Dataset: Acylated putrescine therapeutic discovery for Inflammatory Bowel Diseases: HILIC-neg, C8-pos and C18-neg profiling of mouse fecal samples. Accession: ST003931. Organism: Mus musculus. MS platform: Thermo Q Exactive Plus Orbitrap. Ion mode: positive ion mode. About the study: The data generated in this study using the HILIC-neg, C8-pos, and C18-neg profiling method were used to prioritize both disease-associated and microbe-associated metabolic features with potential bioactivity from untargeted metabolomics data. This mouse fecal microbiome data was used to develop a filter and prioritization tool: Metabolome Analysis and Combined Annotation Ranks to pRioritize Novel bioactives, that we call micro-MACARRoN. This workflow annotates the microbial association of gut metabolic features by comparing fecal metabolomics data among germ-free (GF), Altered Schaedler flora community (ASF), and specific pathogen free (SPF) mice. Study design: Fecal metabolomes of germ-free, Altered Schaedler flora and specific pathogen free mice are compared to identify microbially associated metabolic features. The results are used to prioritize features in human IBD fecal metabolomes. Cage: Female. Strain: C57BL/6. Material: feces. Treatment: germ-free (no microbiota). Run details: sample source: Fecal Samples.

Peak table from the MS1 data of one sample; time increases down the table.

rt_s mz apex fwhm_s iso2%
641 727.621 8.8e5 4 13
641 722.666 6.8e5 4 15
641 895.736 1.0e6 5 18
641 890.780 8.2e5 4 22
641 449.154 3.5e5 100 -
643 551.425 6.2e5 5 10
643 738.660 4.9e5 6 15
644 912.765 1.2e6 4 -
644 917.721 9.5e5 4 -
644 743.616 3.1e5 6 -
645 661.610 1.3e6 4 10
645 639.629 9.1e5 4 -
645 621.617 3.3e5 5 -
646 826.671 9.3e5 3 23
646 833.584 6.4e5 4 21
648 764.676 6.2e5 6 15
648 769.631 4.4e5 5 19
648 712.660 3.0e5 3 23
649 921.751 3.9e5 9 -
650 665.644 7.5e5 5 13
650 682.670 4.2e5 5 -
650 687.626 1.5e6 5 -
650 782.644 6.0e5 4 15
650 715.599 4.5e5 5 -
650 787.602 4.1e5 4 21
650 397.382 3.5e5 8 -
652 771.604 3.9e5 4 -
652 688.636 1.4e6 5 13
652 766.650 3.8e5 3 -
652 693.594 3.3e5 4 18
652 552.571 3.0e5 6 -
652 888.765 7.5e5 4 -
652 893.720 5.4e5 5 -
654 840.741 3.4e5 5 -
654 408.308 6.6e5 105 -
654 713.641 5.4e5 4 13
654 790.692 5.1e5 5 21
654 502.316 3.4e5 3 -
655 361.327 6.7e5 91 -
655 306.276 5.4e5 100 -
